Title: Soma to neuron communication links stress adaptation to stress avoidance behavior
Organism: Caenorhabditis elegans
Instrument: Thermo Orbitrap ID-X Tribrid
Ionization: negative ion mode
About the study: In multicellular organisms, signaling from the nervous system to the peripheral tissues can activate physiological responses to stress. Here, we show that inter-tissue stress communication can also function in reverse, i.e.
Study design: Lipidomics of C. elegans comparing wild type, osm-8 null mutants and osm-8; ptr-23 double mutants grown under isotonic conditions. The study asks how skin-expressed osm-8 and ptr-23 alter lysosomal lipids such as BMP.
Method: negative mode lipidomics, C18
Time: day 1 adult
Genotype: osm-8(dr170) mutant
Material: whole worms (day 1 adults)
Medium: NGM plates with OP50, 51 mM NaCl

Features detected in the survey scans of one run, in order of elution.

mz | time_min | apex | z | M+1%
285.0980 | 4.91 | 1.8e5 | - | -
413.1813 | 4.91 | 1.5e5 | - | -
571.3848 | 4.91 | 1.5e5 | - | -
363.1657 | 4.91 | 1.3e5 | - | -
461.2026 | 4.91 | 1.2e5 | - | -
385.2955 | 4.91 | 1.1e5 | - | -
334.1588 | 4.91 | 9.9e4 | - | -
339.1808 | 4.91 | 9.7e4 | - | -
531.3171 | 4.91 | 9.3e4 | - | -
436.1821 | 4.91 | 9.2e4 | - | -
463.2544 | 4.91 | 9.1e4 | - | -
305.1241 | 4.91 | 7.9e4 | - | -
258.1427 | 4.91 | 5.3e4 | - | -
491.3586 | 4.93 | 2.6e5 | - | -
489.3429 | 4.93 | 2.6e5 | 1 | 27
577.2325 | 4.93 | 1.9e5 | - | -
810.4918 | 4.93 | 1.0e5 | - | -
325.1294 | 4.93 | 7.2e4 | - | -
281.2376 | 4.96 | 2.0e5 | - | -
288.2924 | 4.96 | 1.6e5 | - | -
445.2543 | 4.96 | 1.4e5 | - | -
437.3996 | 4.96 | 7.8e4 | - | -
399.3113 | 4.96 | 7.6e4 | - | -
411.3476 | 4.96 | 4.9e4 | - | -
461.3300 | 4.98 | 1.0e5 | - | -
457.2080 | 4.98 | 7.1e4 | - | -
499.2909 | 4.98 | 5.3e4 | - | -
510.2187 | 4.98 | 4.2e4 | - | -
367.3212 | 4.98 | 3.9e4 | - | -
591.3380 | 4.98 | 3.8e4 | - | -
478.3299 | 5.01 | 1.8e5 | - | -
397.2954 | 5.01 | 4.9e4 | - | -
920.5639 | 5.01 | 4.9e4 | - | -
467.3738 | 5.01 | 4.7e4 | - | -
340.2934 | 5.01 | 4.4e4 | - | -
429.3218 | 5.03 | 2.4e5 | 1 | 34
509.1701 | 5.03 | 8.6e4 | - | -
411.2019 | 5.03 | 4.7e4 | - | -
339.2537 | 5.03 | 3.9e4 | - | -
381.2067 | 5.06 | 1.2e5 | - | -
364.2046 | 5.08 | 3.7e4 | - | -
796.4761 | 5.11 | 4.9e4 | - | -
255.2416 | 5.11 | 4.9e4 | - | -
480.3455 | 5.14 | 1.8e5 | 1 | 30
873.5682 | 5.14 | 9.5e4 | - | -
882.5492 | 5.16 | 8.8e4 | - | -
834.5492 | 5.16 | 5.3e4 | 1 | 53
697.3592 | 5.19 | 1.4e5 | 1 | 59
798.4914 | 5.19 | 4.6e4 | - | -
476.2577 | 5.19 | 3.8e4 | - | -
383.3527 | 5.21 | 2.7e5 | - | -
787.4548 | 5.21 | 8.7e4 | - | -
772.5122 | 5.21 | 6.5e4 | - | -
325.2746 | 5.21 | 6.2e4 | - | -
846.5486 | 5.21 | 5.8e4 | - | -
510.3794 | 5.24 | 1.1e5 | - | -
519.2447 | 5.24 | 8.8e4 | - | -
926.5753 | 5.24 | 4.0e4 | - | -
288.1167 | 5.24 | 3.8e4 | - | -
501.2338 | 5.26 | 7.5e4 | - | -
744.4814 | 5.26 | 5.6e4 | - | -
297.2797 | 5.29 | 2.0e5 | - | -
872.5647 | 5.29 | 1.6e5 | - | -
361.2956 | 5.29 | 4.8e4 | - | -
942.5696 | 5.29 | 4.2e4 | - | -
351.2513 | 5.31 | 1.6e5 | - | -
367.0887 | 5.31 | 7.1e4 | - | -
411.3111 | 5.31 | 4.2e4 | - | -
770.4968 | 5.34 | 1.1e5 | 1 | 38
305.0229 | 5.34 | 7.0e4 | - | -
317.9765 | 5.34 | 5.0e4 | - | -
924.5594 | 5.34 | 4.9e4 | - | -
523.2757 | 5.34 | 4.4e4 | - | -
343.2851 | 5.34 | 4.3e4 | - | -
433.1710 | 5.34 | 3.9e4 | - | -
466.1925 | 5.34 | 3.9e4 | - | -
794.4978 | 5.34 | 3.8e4 | - | -
403.3062 | 5.36 | 1.9e5 | - | -
479.3374 | 5.36 | 1.6e5 | - | -
474.1280 | 5.36 | 1.3e5 | - | -
476.1260 | 5.36 | 1.2e5 | - | -
316.9787 | 5.36 | 4.6e4 | - | -
435.1867 | 5.36 | 4.6e4 | - | -
298.2831 | 5.36 | 4.6e4 | - | -
643.1559 | 5.36 | 4.4e4 | - | -
410.1665 | 5.36 | 4.3e4 | - | -
415.2698 | 5.36 | 4.1e4 | - | -
459.2959 | 5.36 | 4.0e4 | - | -
539.2706 | 5.36 | 3.9e4 | - | -
613.5410 | 5.39 | 1.7e5 | 1 | 47
641.5723 | 5.39 | 1.4e5 | - | -
299.0060 | 5.39 | 6.2e4 | - | -
339.1809 | 5.39 | 5.4e4 | - | -
479.2129 | 5.39 | 3.8e4 | - | -
302.1690 | 5.39 | 3.8e4 | - | -
519.3171 | 5.39 | 3.8e4 | - | -
593.3178 | 5.39 | 3.7e4 | - | -
515.3585 | 5.42 | 4.8e4 | - | -
443.3373 | 5.42 | 4.7e4 | - | -
406.1796 | 5.42 | 4.2e4 | - | -
